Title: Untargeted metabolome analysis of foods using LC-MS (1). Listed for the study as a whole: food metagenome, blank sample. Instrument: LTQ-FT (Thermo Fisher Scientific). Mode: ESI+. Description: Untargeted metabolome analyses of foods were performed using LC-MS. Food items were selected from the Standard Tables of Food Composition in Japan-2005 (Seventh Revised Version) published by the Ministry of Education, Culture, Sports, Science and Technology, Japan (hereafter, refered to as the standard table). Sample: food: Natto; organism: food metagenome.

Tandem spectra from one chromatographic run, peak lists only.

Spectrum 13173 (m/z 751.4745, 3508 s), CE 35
360.434 3
374.314 6
477.459 3
491.383 3
493.239 3
494.455 4
507.165 6
508.116 7
521.220 13
522.228 11
575.215 4
592.287 6
593.376 14
620.440 53
621.456 100
658.985 3
733.668 3
734.586 11

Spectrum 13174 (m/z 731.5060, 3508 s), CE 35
233.211 4
340.175 9
358.263 2
374.307 4
453.205 10
459.201 4
487.273 34
505.412 6
538.193 2
555.207 6
566.406 25
572.455 18
598.850 2
600.358 100
617.626 2
665.952 5
692.759 4
713.408 15

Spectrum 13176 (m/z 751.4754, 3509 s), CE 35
374.194 5
473.267 4
476.247 2
491.278 2
493.268 7
507.270 9
521.306 18
575.294 8
592.354 21
620.293 100
733.426 11

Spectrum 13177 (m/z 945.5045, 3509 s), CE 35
314.000 54
531.280 42
552.615 41
667.537 76
759.560 43
798.590 51
810.937 82
811.567 39
814.692 54
828.599 89
829.572 36
847.714 41
853.410 84
879.519 97
888.534 100
926.444 64
927.797 92
929.039 67

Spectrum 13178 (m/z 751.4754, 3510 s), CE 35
374.086 2
473.299 3
474.281 3
493.416 5
494.283 4
507.250 2
508.238 7
521.263 7
522.265 11
576.337 3
592.420 7
593.361 16
620.333 29
621.337 100
734.562 11

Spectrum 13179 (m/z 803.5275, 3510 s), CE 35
347.242 6
459.652 2
460.339 8
461.229 15
559.398 24
560.333 58
561.189 7
658.561 4
672.390 24
673.412 100
674.462 8
786.253 19

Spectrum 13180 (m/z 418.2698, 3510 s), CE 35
225.169 5
253.136 21
259.147 19
287.087 100
305.190 4
400.138 5

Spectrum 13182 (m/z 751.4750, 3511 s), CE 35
247.134 3
408.338 8
474.052 5
491.350 2
493.093 4
506.968 2
508.253 13
521.090 3
522.255 13
576.551 10
593.463 29
620.324 39
621.297 100
635.670 3
680.146 3
734.511 11

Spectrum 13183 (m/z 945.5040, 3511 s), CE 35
439.230 19
553.016 21
597.386 23
615.023 32
698.945 37
710.246 25
766.686 88
813.608 40
814.513 19
822.909 74
832.441 26
837.431 16
866.120 20
870.792 28
879.654 100
888.472 25
906.972 23
927.979 16

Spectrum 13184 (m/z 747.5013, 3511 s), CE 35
270.336 28
390.272 46
489.229 67
511.443 90
574.489 53
588.527 28
602.664 100
624.208 21
630.748 16
643.264 54
646.824 50
648.445 22
711.714 56
715.511 54
729.755 67
730.530 25
732.957 57
738.181 17

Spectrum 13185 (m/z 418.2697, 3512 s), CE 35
225.204 7
253.035 18
259.194 23
287.082 100
305.214 5
382.266 2
400.121 6

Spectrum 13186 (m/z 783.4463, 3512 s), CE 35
263.160 24
268.236 19
329.218 21
330.015 18
374.318 33
410.074 21
493.370 21
494.161 40
521.241 87
522.228 100
619.166 37
653.297 55
701.125 22
760.649 20
766.118 16
766.952 21
767.575 14
772.130 52

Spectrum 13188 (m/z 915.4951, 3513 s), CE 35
391.453 47
442.659 45
476.677 31
496.361 39
509.143 34
514.106 100
523.624 39
576.281 33
613.224 44
669.761 51
692.777 38
711.706 45
749.570 46
750.824 35
774.651 43
826.231 40
887.596 98
895.984 98

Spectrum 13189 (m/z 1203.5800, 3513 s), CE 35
747.442 57
769.005 25
844.286 31
845.329 30
969.468 26
988.821 28
1016.069 79
1025.918 25
1049.103 25
1091.297 24
1128.604 37
1147.767 47
1174.397 89
1179.161 36
1181.678 25
1184.188 62
1185.613 46
1187.249 100

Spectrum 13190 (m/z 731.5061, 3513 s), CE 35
340.236 3
374.128 7
453.223 5
459.369 7
487.249 31
505.417 2
555.172 3
566.514 3
572.414 19
600.374 100
713.400 21

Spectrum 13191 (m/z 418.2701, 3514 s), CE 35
225.231 6
253.152 28
259.131 20
287.078 100
305.193 5
400.153 8

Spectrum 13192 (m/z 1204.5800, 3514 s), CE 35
365.407 49
739.265 36
744.740 32
840.531 66
958.681 33
979.633 67
985.518 57
989.505 40
1038.008 33
1054.956 32
1082.574 88
1084.886 40
1110.242 65
1129.507 84
1139.113 100
1148.907 85
1164.837 34
1186.000 69

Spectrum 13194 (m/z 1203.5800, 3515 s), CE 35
536.485 43
652.790 18
687.407 32
693.572 19
748.535 18
770.617 18
871.381 26
920.436 51
929.752 45
945.060 21
978.903 34
990.667 41
1003.658 20
1021.807 19
1026.483 19
1066.473 28
1179.146 100
1184.657 47

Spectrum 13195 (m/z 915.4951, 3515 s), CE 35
282.290 14
654.239 18
655.549 14
683.539 19
768.617 65
772.802 22
782.362 17
802.053 24
817.710 14
818.791 16
832.387 19
844.488 16
871.813 18
881.680 75
884.119 32
887.554 34
896.727 100
897.413 38

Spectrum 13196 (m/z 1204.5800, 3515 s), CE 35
614.808 12
695.471 9
809.115 14
851.642 9
869.440 10
881.536 10
1005.223 14
1054.160 9
1074.015 9
1088.536 11
1091.472 11
1122.136 15
1138.717 10
1177.840 15
1183.460 16
1185.891 100
1186.531 11
1190.568 24

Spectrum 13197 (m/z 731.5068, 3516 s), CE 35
373.972 6
453.226 5
459.232 11
487.233 37
555.329 4
566.416 2
572.479 22
600.293 100
633.679 2
687.834 2
713.379 21

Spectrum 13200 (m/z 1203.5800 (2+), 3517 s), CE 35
1419.673 3
1852.940 6
1917.806 5
1931.582 7
1932.255 29
1952.633 17
1955.060 4
1961.098 38
1961.779 93
1968.506 16
1979.230 100
1983.417 46
1986.659 4
1987.549 10
1989.883 5
1995.701 8
1997.666 3
1999.321 23

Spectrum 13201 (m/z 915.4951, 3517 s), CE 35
420.414 23
447.065 33
454.109 39
597.065 33
642.124 100
673.657 28
693.354 34
701.330 30
729.477 55
732.929 22
776.415 40
784.401 53
785.457 52
797.483 29
802.907 40
873.785 37
897.861 41
898.687 32

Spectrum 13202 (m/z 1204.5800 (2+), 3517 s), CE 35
1796.540 29
1827.213 26
1862.581 26
1910.582 30
1913.328 32
1918.286 26
1919.076 97
1919.692 30
1926.787 50
1942.894 80
1956.731 26
1964.975 27
1973.331 35
1979.177 51
1981.103 52
1992.278 24
1995.667 100
1999.686 71

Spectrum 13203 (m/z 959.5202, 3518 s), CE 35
564.118 41
607.991 29
621.692 29
716.417 38
726.065 84
732.510 25
782.316 61
812.492 27
816.040 30
829.616 100
830.687 54
839.376 51
855.963 30
886.342 30
911.604 39
925.487 74
943.528 45
949.255 44

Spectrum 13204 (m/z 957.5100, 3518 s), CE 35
580.382 44
581.419 39
713.320 100
745.959 35
764.822 37
776.266 37
786.583 28
797.148 28
821.760 40
826.398 31
868.899 31
873.735 65
875.078 96
890.039 66
891.647 38
901.654 34
932.039 88
939.397 58

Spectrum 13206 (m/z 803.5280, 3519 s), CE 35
347.216 7
460.310 18
531.177 3
558.651 7
559.310 66
644.339 3
672.284 100
784.694 3
785.459 11

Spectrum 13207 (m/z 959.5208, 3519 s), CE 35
635.077 38
646.109 28
670.180 40
699.660 40
715.474 26
716.076 40
795.626 27
822.064 26
829.575 100
838.912 57
847.768 32
872.740 49
895.508 30
910.489 27
915.628 31
924.704 28
943.301 37
947.094 42

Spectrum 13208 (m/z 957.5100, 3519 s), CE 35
493.569 31
587.168 27
619.421 29
690.487 30
695.524 33
711.753 46
767.924 37
779.233 53
792.590 36
825.308 51
826.324 100
836.153 48
839.490 31
863.726 41
899.826 37
922.342 47
933.627 86
937.911 36

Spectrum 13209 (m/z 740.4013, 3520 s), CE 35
263.180 5
303.228 5
313.297 5
331.187 28
410.239 31
460.192 2
478.318 100
722.333 3

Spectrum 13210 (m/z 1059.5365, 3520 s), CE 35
663.613 88
757.831 82
799.043 51
832.740 79
838.138 75
847.904 36
873.200 100
892.712 77
903.931 36
968.383 46
978.214 43
988.570 64
1005.608 79
1006.889 85
1009.497 76
1015.580 67
1041.021 40
1042.514 34

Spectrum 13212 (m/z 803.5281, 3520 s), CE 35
347.252 6
460.379 8
509.326 4
524.418 3
558.902 26
559.505 56
654.323 5
669.047 5
672.168 100
673.142 4
690.122 3
703.415 6
723.983 4
731.202 3
768.620 4
771.103 4
775.258 6
785.439 12

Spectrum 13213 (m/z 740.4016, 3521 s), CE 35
263.064 6
303.291 4
313.251 4
331.118 25
410.222 33
460.258 3
478.304 100
722.336 4

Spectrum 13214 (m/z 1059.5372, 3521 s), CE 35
496.297 78
723.194 34
752.821 43
758.957 69
782.142 63
823.656 66
832.657 48
853.743 30
859.096 100
888.036 64
920.420 69
928.474 31
933.975 53
941.500 42
978.062 47
1001.632 60
1041.760 60
1043.469 30

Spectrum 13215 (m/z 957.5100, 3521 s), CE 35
684.446 44
685.481 28
695.669 25
712.189 42
756.428 26
759.618 26
807.633 45
825.737 40
826.414 75
843.913 28
875.017 27
892.526 43
913.796 32
926.092 34
931.526 90
937.267 27
939.202 100
940.011 28

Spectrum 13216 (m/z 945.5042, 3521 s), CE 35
660.228 37
662.357 37
701.481 39
709.875 65
710.591 44
715.021 53
766.723 78
798.596 44
800.587 45
814.648 59
823.320 88
828.517 100
830.396 53
832.291 39
841.752 47
866.859 40
879.638 95
891.935 56

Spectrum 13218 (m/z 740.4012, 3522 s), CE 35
263.169 6
303.168 7
313.226 4
331.179 31
410.239 31
460.341 3
478.274 100

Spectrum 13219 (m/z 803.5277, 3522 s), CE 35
347.136 2
460.252 21
526.242 2
541.296 5
559.193 80
644.330 5
657.487 2
671.769 25
672.499 100
785.306 18

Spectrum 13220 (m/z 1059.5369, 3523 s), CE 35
394.410 18
441.107 21
584.242 30
587.663 19
659.544 21
679.623 37
732.517 51
739.309 16
797.710 19
830.857 20
882.441 100
911.722 16
913.370 40
918.981 87
960.221 50
1002.870 99
1023.391 55
1042.642 20

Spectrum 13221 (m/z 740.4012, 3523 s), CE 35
245.102 2
263.222 5
304.146 3
331.110 25
332.265 17
410.283 22
411.329 32
478.250 67
479.237 100
609.420 3
722.576 4
723.598 3

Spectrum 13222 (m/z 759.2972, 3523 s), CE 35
461.347 77
465.344 36
529.379 71
537.378 28
539.320 37
565.265 28
577.310 34
594.367 100
612.209 41
627.925 99
629.417 37
647.140 32
670.505 26
695.427 25
728.570 24
730.580 25
740.989 36
741.608 61

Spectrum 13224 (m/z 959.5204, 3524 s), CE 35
556.062 41
559.234 34
615.472 39
616.155 44
665.389 38
690.314 39
715.448 99
812.554 48
827.802 71
828.589 70
841.617 33
843.580 61
844.544 35
866.867 32
871.549 42
918.697 36
930.818 100
941.546 42

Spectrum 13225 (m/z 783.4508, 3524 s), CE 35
358.373 23
410.319 27
489.689 25
504.079 16
521.069 45
556.075 17
618.382 25
652.317 58
655.541 67
664.793 34
670.031 61
671.127 33
702.508 45
738.504 57
750.092 20
764.774 53
765.546 74
766.504 100

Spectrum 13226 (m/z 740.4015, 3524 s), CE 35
263.147 6
284.996 4
313.017 6
331.120 44
332.188 17
410.316 26
411.299 30
478.193 47
479.271 100
548.318 9
557.557 7
594.063 8
610.446 6
616.622 6
628.295 13
679.452 7
723.332 8
731.935 16

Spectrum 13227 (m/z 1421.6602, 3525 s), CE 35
878.113 22
972.282 30
1028.754 27
1078.173 55
1089.980 64
1102.597 65
1106.298 52
1142.527 28
1190.070 59
1242.858 38
1270.173 22
1290.212 100
1304.118 25
1343.896 32
1348.417 34
1377.603 53
1389.268 68
1402.699 42

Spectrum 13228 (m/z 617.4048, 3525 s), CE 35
188.960 5
191.153 6
199.000 7
231.107 12
241.030 6
267.224 5
268.937 5
313.888 6
405.338 13
423.360 92
437.513 6
503.703 3
516.123 4
527.485 3
554.403 3
581.217 8
585.602 6
599.420 100

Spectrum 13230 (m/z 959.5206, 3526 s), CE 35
546.178 98
552.657 68
653.760 34
672.810 79
683.253 76
696.730 54
715.469 86
723.551 60
755.644 47
779.416 48
797.537 36
799.195 100
808.549 95
812.844 48
827.641 66
840.669 82
845.460 65
941.505 73

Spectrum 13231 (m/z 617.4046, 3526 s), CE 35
233.165 16
263.278 7
350.781 6
399.278 6
405.417 8
423.388 100
441.287 16
485.308 5
500.197 6
539.671 4
560.738 6
568.400 5
577.426 15
581.343 8
587.445 4
599.395 93
600.883 6
609.179 5

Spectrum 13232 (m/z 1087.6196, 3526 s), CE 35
544.273 6
615.398 6
650.340 25
657.208 19
678.362 26
712.415 37
728.375 7
763.530 22
791.374 30
809.829 7
825.663 10
843.524 86
859.087 11
938.607 20
956.636 100
1054.432 8
1069.223 11
1069.824 11

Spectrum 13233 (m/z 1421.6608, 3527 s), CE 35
474.340 13
519.388 100
612.195 15
1006.965 24
1118.485 30
1166.059 21
1169.023 29
1190.174 20
1248.989 36
1255.945 97
1257.891 92
1299.211 45

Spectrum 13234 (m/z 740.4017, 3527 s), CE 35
303.147 7
304.296 5
331.149 25
332.129 32
410.252 23
411.358 26
416.343 3
461.232 6
470.793 4
478.248 95
479.248 100
609.349 3
675.448 3
682.511 4
687.298 7
723.414 4
724.537 5
732.582 6

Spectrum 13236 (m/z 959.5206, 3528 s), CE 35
538.513 40
570.490 68
584.441 49
672.235 75
681.708 52
682.742 39
705.183 41
737.129 39
754.277 35
794.813 47
810.645 56
828.622 90
839.939 38
846.514 48
873.680 65
897.398 100
931.787 41
942.191 59

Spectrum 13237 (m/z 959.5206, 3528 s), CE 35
713.331 46
716.288 44
732.145 52
772.002 41
776.426 49
796.383 89
811.463 100
828.320 91
829.269 89
843.434 42
847.012 42
849.912 40
894.951 87
903.489 61
923.384 88
930.956 68
941.445 89
942.522 42

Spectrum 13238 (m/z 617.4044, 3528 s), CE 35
191.132 5
203.192 4
233.183 11
325.345 8
405.362 13
422.837 6
423.450 100
441.296 9
485.125 9
486.333 4
501.375 4
554.390 4
573.268 4
581.391 5
598.459 10
599.357 75
607.624 4
608.499 4

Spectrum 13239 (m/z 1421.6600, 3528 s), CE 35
725.808 53
817.437 34
977.922 40
1061.621 32
1078.036 82
1084.729 45
1089.931 100
1170.355 55
1190.061 85
1252.980 35
1289.268 52
1290.210 35
1291.005 43
1299.327 30
1334.919 39
1359.327 40
1398.158 79
1399.107 49

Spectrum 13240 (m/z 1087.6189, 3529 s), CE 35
581.340 7
650.292 18
657.446 26
678.326 25
694.424 5
712.415 29
763.339 19
791.335 20
797.837 4
815.481 8
825.499 16
841.476 6
843.384 70
859.514 18
928.317 5
938.584 16
956.474 100
1069.617 23

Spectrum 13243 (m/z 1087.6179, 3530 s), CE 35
526.146 6
581.319 8
650.437 17
657.403 16
678.408 17
712.511 17
728.485 7
730.473 5
763.542 23
791.302 35
825.447 14
841.587 6
843.387 82
859.571 14
910.886 5
938.504 17
956.468 100
1069.382 24

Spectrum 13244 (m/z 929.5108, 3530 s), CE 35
461.342 25
489.528 27
514.387 38
614.885 100
635.129 35
762.978 26
788.294 52
810.624 33
816.819 31
817.680 43
830.705 31
850.236 59
854.568 26
867.489 51
881.977 74
884.883 28
900.111 48
911.432 47

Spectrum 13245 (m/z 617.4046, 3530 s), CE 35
233.176 12
405.411 8
423.338 100
424.488 65
441.489 8
472.557 5
473.268 6
486.445 6
487.345 7
519.395 7
535.643 6
552.243 5
585.691 6
595.682 8
599.552 57
600.503 57
606.289 5
609.354 5

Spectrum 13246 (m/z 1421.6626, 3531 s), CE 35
896.781 16
908.910 12
947.203 9
978.411 17
1035.042 25
1077.707 21
1084.535 21
1087.745 28
1190.185 16
1207.736 25
1238.701 54
1246.787 24
1312.706 32
1370.540 31
1374.482 100
1385.479 11
1386.886 57
1400.774 27

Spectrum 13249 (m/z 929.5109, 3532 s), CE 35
386.939 36
537.454 45
632.984 73
666.606 49
699.604 37
700.457 72
720.669 49
736.534 38
750.376 34
764.479 99
797.833 69
798.442 100
817.684 30
826.816 45
835.162 32
847.636 36
911.003 39
918.268 84

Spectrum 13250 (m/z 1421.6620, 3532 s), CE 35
878.655 38
906.376 40
910.014 64
937.710 68
949.156 39
990.624 36
1037.408 36
1089.962 100
1175.497 36
1180.072 35
1190.215 77
1191.387 50
1272.113 44
1312.832 66
1341.204 44
1343.636 41
1363.625 40
1403.925 62

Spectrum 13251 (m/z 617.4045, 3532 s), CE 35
231.201 5
233.051 11
405.399 12
406.456 8
407.659 5
412.383 5
423.340 100
424.453 60
441.198 13
455.507 4
487.295 9
499.244 4
528.742 7
559.358 5
574.180 5
586.123 5
599.405 37
600.487 61

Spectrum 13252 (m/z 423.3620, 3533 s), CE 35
187.089 9
191.132 28
201.205 11
203.117 8
215.259 19
217.168 9
231.125 11
233.178 13
242.833 10
255.149 8
285.348 10
325.244 9
327.286 10
349.233 8
365.414 15
367.355 11
381.438 9
405.338 100

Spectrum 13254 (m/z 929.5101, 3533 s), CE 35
501.520 50
567.546 32
589.086 43
640.614 36
670.607 43
685.779 32
699.715 46
711.613 67
777.560 41
798.601 36
816.806 100
823.162 34
840.394 58
857.257 32
863.539 41
873.038 77
881.757 46
885.251 51

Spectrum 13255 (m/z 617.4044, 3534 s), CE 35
215.199 4
233.216 9
392.326 6
405.352 4
406.364 6
423.341 100
424.335 32
442.157 4
473.192 8
487.344 8
504.574 5
519.318 5
520.300 5
552.051 7
586.530 4
599.399 41
600.355 60
608.886 6

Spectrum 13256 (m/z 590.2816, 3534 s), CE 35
247.063 9
344.212 38
360.246 14
362.073 6
378.231 7
397.195 20
425.246 20
431.170 13
459.122 25
473.200 11
475.186 5
477.263 53
491.206 6
544.207 48
545.221 19
554.299 6
562.253 57
572.231 100

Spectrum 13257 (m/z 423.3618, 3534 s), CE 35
175.072 12
191.180 25
201.118 16
203.015 10
215.128 24
217.119 17
231.131 11
233.025 20
253.134 9
257.034 8
259.145 8
281.354 7
285.124 14
325.262 14
327.371 16
353.330 9
395.480 11
405.368 100

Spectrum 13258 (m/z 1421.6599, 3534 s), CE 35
512.498 23
890.138 30
967.900 29
998.348 42
1086.262 38
1090.129 49
1170.020 21
1180.325 26
1190.023 52
1191.278 20
1246.820 39
1272.971 74
1276.293 24
1290.088 87
1292.750 22
1310.082 57
1316.551 23
1404.414 100

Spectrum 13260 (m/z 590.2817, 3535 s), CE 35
247.151 17
315.230 6
344.178 37
360.081 14
362.166 10
378.215 10
397.222 24
425.208 29
431.152 18
459.051 33
473.195 14
475.204 9
477.213 61
544.290 48
545.325 18
554.404 7
562.355 63
572.274 100

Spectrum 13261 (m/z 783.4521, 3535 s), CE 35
397.066 60
458.679 52
489.440 24
493.561 47
579.234 16
629.310 28
655.600 89
666.640 27
669.443 45
677.472 36
681.623 38
686.487 42
710.953 93
730.495 21
738.687 59
740.582 46
765.730 100
766.566 17

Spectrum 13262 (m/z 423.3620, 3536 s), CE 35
189.126 11
191.202 19
215.118 12
217.046 15
219.042 8
231.144 17
233.239 20
243.283 12
245.236 9
295.342 10
325.185 11
327.315 11
353.338 8
365.286 23
367.387 7
381.226 7
393.386 13
405.448 100

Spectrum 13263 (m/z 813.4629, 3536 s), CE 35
299.220 100
366.251 54
439.099 70
457.671 79
487.244 42
501.145 33
568.395 57
583.218 31
597.122 58
622.850 35
651.034 33
699.451 82
726.349 50
789.150 80
794.618 82
795.757 58
796.488 70
802.087 76

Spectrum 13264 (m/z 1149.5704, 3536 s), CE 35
674.413 25
733.284 25
846.354 28
849.464 21
877.503 27
887.072 26
946.397 56
960.082 35
965.455 32
983.593 28
1017.061 52
1018.788 23
1035.927 46
1113.636 26
1130.639 99
1131.581 100
1133.214 67
1139.273 33
